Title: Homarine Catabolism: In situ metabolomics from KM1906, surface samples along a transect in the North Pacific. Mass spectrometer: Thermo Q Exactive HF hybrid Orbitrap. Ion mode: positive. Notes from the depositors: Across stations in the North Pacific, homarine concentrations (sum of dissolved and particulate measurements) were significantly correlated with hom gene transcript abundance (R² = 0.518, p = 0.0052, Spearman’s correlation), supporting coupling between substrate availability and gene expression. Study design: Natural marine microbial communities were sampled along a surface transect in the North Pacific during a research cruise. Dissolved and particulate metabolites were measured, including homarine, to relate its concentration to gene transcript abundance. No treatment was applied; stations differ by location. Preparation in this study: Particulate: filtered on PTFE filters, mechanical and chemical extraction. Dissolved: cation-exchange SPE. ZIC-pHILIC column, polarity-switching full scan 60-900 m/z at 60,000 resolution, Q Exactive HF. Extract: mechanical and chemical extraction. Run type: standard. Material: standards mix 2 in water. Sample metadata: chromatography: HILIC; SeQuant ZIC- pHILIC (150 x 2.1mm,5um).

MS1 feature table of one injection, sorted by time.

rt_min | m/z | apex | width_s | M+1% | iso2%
11.10 | 95.061 | 1.4e5 | 18 | - | -
11.10 | 113.071 | 1.2e5 | 14 | - | -
11.10 | 96.045 | 8.9e4 | 19 | - | -
11.10 | 107.061 | 4.5e4 | 6 | - | -
11.10 | 137.057 | 3.3e4 | 14 | - | -
11.10 | 234.134 | 3.2e4 | 19 | - | -
11.11 | 70.066 | 9.7e4 | 48 | - | -
11.11 | 96.056 | 5.3e4 | 5 | - | -
11.11 | 105.045 | 4.9e4 | 46 | - | -
11.11 | 63.064 | 4.1e4 | 40 | - | -
11.11 | 138.066 | 2.9e4 | 5 | - | -
11.11 | 294.207 | 2.9e4 | 15 | - | -
11.11 | 171.960 | 2.9e4 | 36 | - | -
11.13 | 114.559 | 1.4e5 | 116 | - | -
11.13 | 229.119 | 5.3e4 | 28 | - | -
11.14 | 161.081 | 7.0e4 | 17 | - | -
11.14 | 398.041 | 5.0e4 | 17 | - | -
11.14 | 160.023 | 4.4e4 | 40 | - | -
11.14 | 111.056 | 4.4e4 | 38 | - | -
11.14 | 106.050 | 4.2e4 | 16 | - | -
11.14 | 201.018 | 3.8e4 | 24 | - | -
11.14 | 100.040 | 3.6e4 | 40 | - | -
11.14 | 185.026 | 2.9e4 | 29 | - | -
11.14 | 97.051 | 2.8e4 | 5 | - | -
11.16 | 156.077 | 1.8e5 | 25 | - | -
11.16 | 60.058 | 1.2e5 | 26 | - | -
11.16 | 249.096 | 8.4e4 | 13 | - | -
11.16 | 411.066 | 8.1e4 | 37 | - | -
11.16 | 148.112 | 4.2e4 | 8 | - | -
11.16 | 150.065 | 3.6e4 | 21 | - | -
11.16 | 172.097 | 3.0e4 | 70 | - | -
11.17 | 102.092 | 1.2e5 | 23 | - | -
11.17 | 91.030 | 7.0e4 | 19 | - | -
11.17 | 93.045 | 4.4e4 | 26 | - | -
11.17 | 122.072 | 4.0e4 | 19 | - | -
11.17 | 211.057 | 2.9e4 | 23 | - | -
11.19 | 203.617 | 4.9e4 | 10 | - | -
11.19 | 197.042 | 3.6e4 | 10 | - | -
11.19 | 241.004 | 3.5e4 | 31 | - | -
11.19 | 261.121 | 3.1e4 | 18 | - | -
11.19 | 166.050 | 2.9e4 | 13 | - | -
11.20 | 290.110 | 1.5e5 | 19 | 23 | -
11.20 | 228.111 | 1.1e5 | 14 | - | -
11.20 | 349.074 | 1.1e5 | 35 | - | -
11.20 | 181.108 | 9.9e4 | 13 | - | -
11.20 | 132.077 | 8.8e4 | 24 | - | -
11.20 | 209.102 | 4.1e4 | 29 | - | -
11.20 | 271.104 | 3.6e4 | 14 | - | -
11.20 | 189.114 | 2.8e4 | 21 | - | -
11.22 | 223.104 | 5.7e4 | 16 | - | -
11.22 | 84.056 | 3.2e4 | 16 | - | -
11.22 | 250.051 | 3.1e4 | 21 | - | -
11.22 | 419.316 | 2.8e4 | 7 | - | -
11.23 | 333.064 | 5.7e4 | 26 | - | -
11.23 | 159.121 | 3.4e4 | 11 | - | -
11.23 | 145.097 | 2.8e4 | 18 | - | -
11.23 | 129.066 | 2.8e4 | 22 | - | -
11.23 | 62.982 | 2.8e4 | 86 | - | -
11.23 | 130.933 | 2.7e4 | 17 | - | -
11.25 | 198.087 | 5.4e4 | 14 | - | -
11.25 | 96.056 | 3.9e4 | 19 | - | -
11.28 | 686.087 | 9.0e4 | 26 | - | -
11.28 | 666.122 | 7.4e4 | 23 | - | -
11.28 | 492.324 | 3.6e4 | 7 | - | -
11.28 | 117.066 | 2.8e4 | 37 | - | -
11.30 | 181.048 | 3.1e4 | 25 | - | -
11.30 | 125.108 | 3.1e4 | 26 | - | -
11.31 | 258.040 | 5.3e4 | 25 | - | -
11.33 | 217.013 | 1.2e5 | 21 | - | -
11.33 | 136.062 | 1.0e5 | 51 | - | -
11.33 | 216.095 | 5.0e4 | 44 | - | -
11.33 | 238.995 | 4.7e4 | 15 | - | -
11.34 | 426.048 | 3.3e4 | 32 | - | -
11.34 | 234.185 | 3.1e4 | 24 | - | -
11.34 | 227.183 | 2.8e4 | 7 | - | -
11.36 | 190.957 | 3.6e4 | 9 | - | -
11.36 | 298.019 | 3.4e4 | 20 | - | -
11.36 | 227.258 | 3.2e4 | 5 | - | -
11.36 | 232.990 | 3.0e4 | 17 | - | -
11.36 | 411.989 | 3.0e4 | 30 | - | -
11.36 | 224.037 | 3.0e4 | 23 | - | -
11.36 | 199.054 | 2.9e4 | 6 | - | -
11.37 | 396.395 | 3.1e4 | 50 | - | -
11.39 | 136.006 | 4.4e4 | 13 | - | -
11.39 | 219.011 | 3.8e4 | 22 | - | -
11.42 | 342.064 | 8.3e4 | 24 | - | -
11.42 | 178.123 | 3.2e4 | 89 | - | -
11.43 | 244.060 | 1.6e5 | 14 | 15 | -
11.43 | 145.086 | 1.2e5 | 16 | - | -
11.43 | 203.034 | 1.0e5 | 17 | - | -
11.43 | 123.011 | 4.5e4 | 17 | - | -
11.43 | 122.027 | 3.8e4 | 71 | - | -
11.43 | 260.037 | 3.6e4 | 25 | - | -
11.43 | 310.044 | 2.9e4 | 18 | - | -
11.45 | 248.026 | 4.5e4 | 15 | - | -
11.45 | 492.324 | 2.9e4 | 7 | - | -
11.45 | 536.166 | 2.8e4 | 8 | - | -
11.46 | 396.037 | 3.8e4 | 69 | - | -
11.48 | 246.057 | 4.0e4 | 13 | - | -
11.48 | 252.068 | 3.0e4 | 6 | - | -
11.49 | 162.020 | 5.9e4 | 17 | - | -
11.49 | 83.536 | 4.9e4 | 5 | - | -
11.49 | 110.060 | 2.8e4 | 26 | - | -
11.52 | 72.045 | 1.9e5 | 17 | - | -
11.52 | 385.093 | 3.6e4 | 19 | - | -
11.54 | 171.061 | 3.8e4 | 18 | - | -
11.57 | 118.123 | 4.9e4 | 27 | - | -
11.57 | 260.009 | 4.7e4 | 32 | - | -
11.57 | 201.018 | 3.6e4 | 9 | - | -
11.57 | 125.096 | 3.2e4 | 14 | - | -
11.58 | 95.050 | 1.2e5 | 35 | - | -
11.58 | 91.543 | 4.2e4 | 34 | - | -
11.58 | 360.150 | 3.6e4 | 8 | - | -
11.60 | 91.055 | 8.2e4 | 13 | - | -
11.60 | 171.959 | 2.9e4 | 26 | - | -
11.61 | 148.121 | 1.0e5 | 9 | - | -
11.61 | 218.139 | 4.1e4 | 23 | - | -
11.61 | 336.123 | 3.9e4 | 36 | - | -
11.63 | 227.261 | 5.1e4 | 66 | - | -
11.64 | 129.102 | 3.4e4 | 7 | - | -
11.66 | 203.175 | 7.9e4 | 28 | - | -
11.66 | 112.051 | 6.2e4 | 59 | - | -
11.66 | 300.977 | 3.2e4 | 27 | - | -
11.66 | 167.107 | 3.1e4 | 10 | - | -
11.67 | 130.065 | 3.7e4 | 61 | - | -
11.67 | 315.301 | 3.0e4 | 16 | - | -
11.69 | 60.082 | 4.4e4 | 6 | - | -
11.69 | 352.980 | 3.0e4 | 27 | - | -
11.69 | 253.965 | 3.0e4 | 16 | - | -
11.70 | 259.008 | 1.3e5 | 37 | - | -
11.70 | 86.097 | 7.6e4 | 20 | - | -
11.70 | 64.017 | 7.0e4 | 101 | - | -
11.70 | 179.997 | 3.9e4 | 30 | - | -
11.70 | 328.978 | 3.4e4 | 34 | - | -
11.72 | 227.264 | 4.9e4 | 24 | - | -
11.72 | 190.957 | 3.7e4 | 34 | - | -
11.72 | 125.091 | 3.3e4 | 15 | - | -
11.73 | 147.115 | 1.4e5 | 13 | - | -
11.73 | 237.987 | 1.2e5 | 34 | - | -
11.73 | 216.005 | 4.8e4 | 25 | - | -
11.73 | 318.975 | 4.1e4 | 29 | - | -
11.73 | 145.660 | 3.7e4 | 12 | - | -
11.73 | 329.280 | 3.2e4 | 6 | - | -
11.73 | 232.984 | 3.0e4 | 26 | - | -
11.73 | 279.995 | 2.8e4 | 9 | - | -
11.75 | 95.050 | 1.1e5 | 18 | - | -
11.75 | 91.030 | 6.4e4 | 29 | - | -
11.75 | 269.063 | 5.9e4 | 16 | - | -
11.75 | 67.042 | 3.8e4 | 45 | - | -
11.75 | 314.147 | 3.2e4 | 7 | - | -
11.75 | 154.948 | 3.0e4 | 15 | - | -
11.75 | 234.185 | 2.8e4 | 8 | - | -
11.76 | 340.083 | 5.5e4 | 75 | - | -
11.76 | 176.103 | 4.2e4 | 17 | - | -
11.76 | 376.966 | 3.1e4 | 22 | - | -
11.78 | 253.965 | 4.4e4 | 7 | - | -
11.78 | 183.033 | 3.3e4 | 23 | - | -
11.78 | 239.964 | 2.9e4 | 14 | - | -
11.79 | 238.988 | 5.7e4 | 24 | - | -
11.79 | 239.985 | 5.5e4 | 24 | - | -
11.79 | 223.987 | 5.4e4 | 37 | - | -
11.79 | 156.983 | 5.1e4 | 42 | - | -
11.79 | 245.008 | 2.9e4 | 14 | - | -
11.82 | 261.006 | 5.1e4 | 37 | - | -
11.82 | 233.981 | 4.2e4 | 12 | - | -
11.82 | 125.107 | 3.4e4 | 18 | - | -
11.82 | 60.067 | 3.3e4 | 9 | - | -
11.82 | 222.058 | 3.0e4 | 17 | - | -
11.84 | 141.005 | 6.3e4 | 56 | - | -
11.84 | 195.975 | 6.2e4 | 24 | - | -
11.84 | 145.097 | 2.9e4 | 9 | - | -
11.84 | 101.028 | 2.8e4 | 8 | - | -
11.85 | 414.981 | 4.6e4 | 28 | - | -
11.85 | 120.973 | 4.4e4 | 65 | - | -
11.85 | 559.095 | 3.9e4 | 13 | - | -
11.85 | 142.123 | 3.2e4 | 34 | - | -
11.85 | 85.051 | 2.8e4 | 13 | - | -
11.88 | 437.997 | 4.9e4 | 32 | - | -
11.88 | 396.970 | 3.3e4 | 34 | - | -
11.90 | 241.019 | 1.1e5 | 36 | - | -
11.90 | 240.022 | 1.1e5 | 27 | - | -
11.90 | 101.108 | 3.3e4 | 40 | - | -
11.91 | 231.983 | 1.0e5 | 34 | - | -
11.91 | 106.038 | 2.8e4 | 27 | - | -
11.91 | 125.091 | 2.8e4 | 7 | - | -
11.93 | 104.107 | 1.5e5 | 34 | - | -
11.93 | 190.050 | 4.2e4 | 39 | - | -
11.95 | 101.028 | 3.3e4 | 14 | - | -
11.95 | 396.037 | 3.0e4 | 12 | - | -
11.96 | 122.097 | 3.2e4 | 21 | - | -
11.98 | 60.058 | 1.3e5 | 54 | - | -
11.98 | 179.054 | 3.0e4 | 34 | - | -
12.01 | 536.967 | 3.0e4 | 16 | - | -
12.02 | 337.005 | 3.5e4 | 25 | - | -
12.02 | 115.087 | 2.7e4 | 18 | - | -
12.04 | 104.908 | 3.3e4 | 25 | - | -
12.04 | 102.536 | 2.9e4 | 6 | - | -
12.08 | 561.082 | 1.8e5 | 21 | - | -
12.08 | 582.048 | 1.2e5 | 20 | - | -
12.08 | 272.970 | 9.5e4 | 56 | - | -
12.08 | 303.029 | 3.9e4 | 12 | - | -
12.08 | 144.052 | 3.7e4 | 35 | - | -
12.08 | 126.066 | 3.1e4 | 14 | - | -
12.08 | 272.143 | 3.0e4 | 7 | - | -
12.08 | 105.045 | 3.0e4 | 12 | - | -
12.08 | 87.056 | 2.8e4 | 11 | - | -
12.10 | 224.020 | 5.3e4 | 22 | - | -
12.10 | 142.048 | 3.8e4 | 15 | - | -
12.10 | 406.009 | 3.4e4 | 15 | - | -
12.10 | 396.395 | 3.2e4 | 14 | - | -
12.11 | 230.140 | 3.7e4 | 63 | - | -
12.11 | 95.019 | 2.8e4 | 14 | - | -
12.13 | 216.018 | 5.8e4 | 19 | - | -
12.14 | 179.048 | 7.7e4 | 20 | - | -
12.14 | 60.067 | 3.4e4 | 19 | - | -
12.14 | 219.989 | 3.4e4 | 33 | - | -
12.14 | 152.057 | 3.3e4 | 18 | - | -
12.14 | 369.027 | 3.2e4 | 19 | - | -
12.14 | 492.324 | 3.1e4 | 28 | - | -
12.16 | 120.056 | 4.9e4 | 24 | - | -
12.16 | 240.142 | 3.8e4 | 120 | - | -
12.16 | 340.349 | 2.9e4 | 23 | - | -
12.17 | 60.058 | 1.4e5 | 8 | - | -
12.17 | 112.062 | 1.4e5 | 21 | - | -
12.17 | 399.026 | 8.3e4 | 15 | - | -
12.17 | 64.017 | 7.8e4 | 22 | - | -
12.17 | 218.078 | 5.9e4 | 19 | - | -
12.17 | 400.028 | 4.2e4 | 15 | - | -
12.17 | 340.037 | 4.1e4 | 22 | - | -
12.17 | 159.022 | 3.8e4 | 19 | - | -
12.17 | 84.056 | 3.6e4 | 16 | - | -
12.17 | 166.050 | 3.1e4 | 36 | - | -
12.17 | 170.118 | 2.9e4 | 14 | - | -
12.17 | 113.071 | 2.8e4 | 14 | - | -
12.17 | 323.040 | 2.8e4 | 10 | - | -
12.19 | 95.050 | 1.2e5 | 14 | - | -
12.19 | 202.038 | 8.2e4 | 19 | - | -
12.19 | 363.053 | 6.7e4 | 18 | - | -
12.19 | 415.003 | 5.5e4 | 17 | - | -
12.19 | 136.024 | 4.5e4 | 19 | - | -
12.19 | 172.116 | 4.2e4 | 17 | - | -
12.19 | 218.051 | 3.8e4 | 15 | - | -
12.19 | 162.998 | 3.6e4 | 14 | - | -
12.19 | 555.000 | 3.5e4 | 7 | - | -
12.19 | 243.065 | 3.4e4 | 19 | - | -
12.19 | 135.102 | 3.3e4 | 70 | - | -
12.19 | 700.076 | 2.9e4 | 11 | - | -
12.20 | 307.026 | 1.5e5 | 23 | 34 | 29
12.20 | 246.072 | 1.5e5 | 19 | 13 | 18
12.20 | 322.026 | 1.1e5 | 17 | - | -
12.20 | 96.045 | 7.9e4 | 29 | - | -
12.20 | 264.083 | 7.5e4 | 12 | - | -
12.20 | 178.052 | 6.1e4 | 20 | - | -
12.20 | 275.007 | 5.7e4 | 16 | - | -
12.20 | 277.042 | 4.7e4 | 27 | - | -
12.20 | 236.017 | 4.4e4 | 12 | - | -
12.20 | 262.050 | 3.7e4 | 7 | - | -
12.20 | 152.002 | 3.3e4 | 11 | - | -
12.20 | 107.061 | 3.2e4 | 8 | - | -
12.20 | 125.090 | 3.2e4 | 21 | - | -
12.20 | 324.024 | 3.1e4 | 12 | - | -
12.20 | 390.996 | 2.8e4 | 6 | - | -
12.22 | 259.030 | 1.4e5 | 13 | - | -
12.22 | 265.034 | 1.3e5 | 24 | - | -
12.22 | 184.027 | 1.3e5 | 15 | - | -
12.22 | 322.038 | 1.2e5 | 16 | - | -
12.22 | 179.067 | 9.1e4 | 21 | - | -
12.22 | 384.026 | 8.2e4 | 17 | - | -
12.22 | 216.095 | 6.0e4 | 33 | - | -
12.22 | 154.035 | 5.9e4 | 17 | - | -
12.22 | 338.004 | 5.8e4 | 19 | - | -
12.22 | 562.084 | 4.4e4 | 18 | - | -
12.22 | 316.034 | 4.2e4 | 8 | - | -
12.22 | 132.077 | 3.4e4 | 38 | - | -
12.22 | 421.008 | 3.2e4 | 17 | - | -
12.22 | 284.010 | 3.2e4 | 22 | - | -
12.22 | 313.017 | 3.1e4 | 18 | - | -
12.22 | 193.029 | 3.1e4 | 22 | - | -
12.22 | 101.028 | 3.1e4 | 13 | - | -
12.22 | 401.024 | 2.9e4 | 10 | - | -
12.23 | 279.014 | 1.7e5 | 21 | - | -
12.23 | 281.012 | 9.3e4 | 19 | - | -
12.23 | 85.051 | 5.4e4 | 11 | - | -
12.23 | 262.002 | 5.0e4 | 27 | - | -
12.23 | 91.042 | 4.5e4 | 17 | - | -
12.23 | 242.069 | 3.9e4 | 20 | - | -
12.23 | 482.996 | 3.5e4 | 8 | - | -
12.23 | 377.057 | 3.2e4 | 10 | - | -
12.25 | 302.054 | 3.8e4 | 19 | - | -
12.25 | 108.081 | 3.2e4 | 14 | - | -
12.26 | 264.037 | 1.2e5 | 20 | - | -
12.26 | 234.077 | 7.2e4 | 24 | - | -
12.26 | 328.000 | 5.7e4 | 22 | - | -
12.26 | 323.027 | 4.8e4 | 20 | - | -
12.26 | 109.102 | 3.6e4 | 81 | - | -
12.28 | 419.316 | 3.5e4 | 28 | - | -
12.29 | 124.006 | 1.7e5 | 23 | - | -
12.29 | 140.011 | 1.0e5 | 27 | - | -
12.29 | 422.036 | 3.9e4 | 17 | - | -
12.29 | 172.008 | 3.2e4 | 16 | - | -
12.29 | 122.097 | 3.1e4 | 57 | - | -
12.29 | 355.935 | 2.9e4 | 8 | - | -
12.31 | 274.034 | 1.1e5 | 23 | - | -
12.31 | 236.073 | 5.4e4 | 16 | - | -
12.31 | 321.027 | 4.7e4 | 30 | - | -
12.31 | 187.038 | 3.9e4 | 19 | - | -
12.31 | 323.004 | 3.4e4 | 24 | - | -
12.31 | 276.031 | 2.9e4 | 12 | - | -
12.32 | 626.119 | 5.1e4 | 12 | - | -
12.32 | 227.266 | 4.7e4 | 10 | - | -
12.32 | 144.066 | 3.3e4 | 14 | - | -
12.34 | 233.008 | 7.1e4 | 20 | - | -
12.34 | 381.080 | 7.0e4 | 19 | - | -
12.34 | 483.120 | 6.4e4 | 13 | - | -
12.34 | 178.123 | 4.4e4 | 72 | - | -
12.34 | 409.006 | 3.9e4 | 29 | - | -
12.34 | 95.019 | 3.6e4 | 20 | - | -
12.34 | 96.056 | 3.5e4 | 29 | - | -
12.34 | 303.029 | 3.4e4 | 10 | - | -
12.34 | 111.081 | 3.0e4 | 7 | - | -
12.35 | 90.526 | 6.4e4 | 44 | - | -
12.35 | 272.143 | 3.2e4 | 17 | - | -
12.35 | 169.122 | 3.1e4 | 19 | - | -
12.37 | 405.010 | 4.9e4 | 17 | - | -
12.37 | 101.028 | 4.0e4 | 26 | - | -
12.37 | 127.039 | 3.4e4 | 29 | - | -
12.37 | 88.051 | 3.1e4 | 36 | - | -
12.37 | 536.967 | 3.0e4 | 7 | - | -
12.37 | 103.087 | 3.0e4 | 20 | - | -
12.38 | 138.055 | 1.3e5 | 17 | - | -
12.38 | 126.066 | 3.5e4 | 27 | - | -
12.38 | 103.039 | 3.3e4 | 5 | - | -
12.38 | 134.999 | 2.9e4 | 8 | - | -
12.40 | 186.076 | 5.1e4 | 19 | - | -
12.40 | 99.045 | 5.1e4 | 26 | - | -
12.40 | 84.064 | 4.3e4 | 17 | - | -
12.40 | 89.060 | 2.8e4 | 33 | - | -
12.41 | 117.055 | 8.0e4 | 21 | - | -
12.41 | 145.050 | 5.6e4 | 24 | - | -
12.41 | 71.050 | 4.2e4 | 8 | - | -
12.41 | 172.116 | 3.0e4 | 27 | - | -
12.41 | 211.170 | 2.9e4 | 11 | - | -
12.43 | 113.060 | 7.9e4 | 23 | - | -
12.43 | 171.005 | 7.0e4 | 17 | - | -
12.44 | 113.108 | 1.2e5 | 38 | - | -
12.44 | 610.094 | 7.2e4 | 15 | - | -
12.44 | 405.086 | 4.2e4 | 16 | - | -
12.44 | 171.138 | 3.0e4 | 40 | - | -
12.46 | 305.072 | 9.1e4 | 23 | - | -
12.46 | 365.094 | 6.0e4 | 14 | - | -
12.46 | 422.097 | 4.5e4 | 11 | - | -
12.46 | 342.140 | 4.0e4 | 23 | - | -
12.46 | 245.057 | 3.3e4 | 17 | - | -
12.46 | 137.057 | 3.0e4 | 7 | - | -
12.46 | 112.076 | 2.9e4 | 16 | - | -
12.47 | 123.055 | 9.8e4 | 15 | - | -
12.49 | 95.050 | 1.2e5 | 16 | - | -
12.49 | 388.181 | 8.3e4 | 24 | - | -
12.49 | 91.042 | 3.5e4 | 11 | - | -
12.49 | 151.096 | 3.4e4 | 12 | - | -
12.49 | 383.400 | 2.8e4 | 15 | - | -
12.50 | 134.027 | 3.6e4 | 20 | - | -
12.50 | 314.147 | 2.9e4 | 16 | - | -
12.50 | 492.324 | 2.9e4 | 9 | - | -
12.50 | 140.143 | 2.8e4 | 7 | - | -
12.50 | 245.051 | 2.7e4 | 6 | - | -
12.52 | 234.001 | 6.8e4 | 27 | - | -
12.52 | 275.028 | 6.0e4 | 24 | - | -
12.52 | 552.090 | 4.2e4 | 15 | - | -
12.52 | 102.536 | 4.1e4 | 5 | - | -
12.52 | 203.007 | 3.3e4 | 29 | - | -
12.52 | 408.117 | 3.2e4 | 10 | - | -
12.52 | 142.996 | 3.1e4 | 10 | - | -
12.52 | 344.127 | 3.0e4 | 23 | - | -
12.53 | 73.532 | 1.2e5 | 122 | - | -
12.53 | 383.104 | 4.2e4 | 15 | - | -
12.53 | 62.982 | 2.8e4 | 12 | - | -
12.53 | 149.063 | 2.8e4 | 30 | - | -
12.55 | 286.070 | 1.1e5 | 17 | - | -
12.55 | 95.050 | 1.0e5 | 11 | - | -
12.55 | 125.020 | 6.3e4 | 23 | - | -
12.55 | 140.037 | 2.9e4 | 6 | - | -
12.58 | 261.006 | 4.2e4 | 23 | - | -
12.58 | 67.042 | 3.1e4 | 23 | - | -
12.58 | 230.248 | 3.1e4 | 53 | - | -
12.58 | 142.048 | 3.0e4 | 10 | - | -
12.58 | 234.185 | 2.7e4 | 7 | - | -
12.59 | 114.559 | 1.5e5 | 160 | - | -
12.59 | 130.159 | 8.3e4 | 147 | - | -
12.59 | 254.999 | 3.2e4 | 21 | - | -
12.61 | 212.986 | 2.8e4 | 7 | - | -
12.62 | 343.124 | 1.6e5 | 29 | - | -
12.62 | 163.060 | 8.0e4 | 26 | - | -
12.62 | 73.077 | 7.2e4 | 35 | - | -
12.62 | 97.029 | 6.6e4 | 24 | - | -
12.64 | 131.118 | 3.8e4 | 53 | - | -
12.66 | 91.042 | 3.6e4 | 7 | - | -
12.69 | 320.021 | 3.4e4 | 19 | - | -
12.70 | 88.022 | 5.4e4 | 21 | - | -
12.70 | 105.045 | 3.2e4 | 7 | - | -
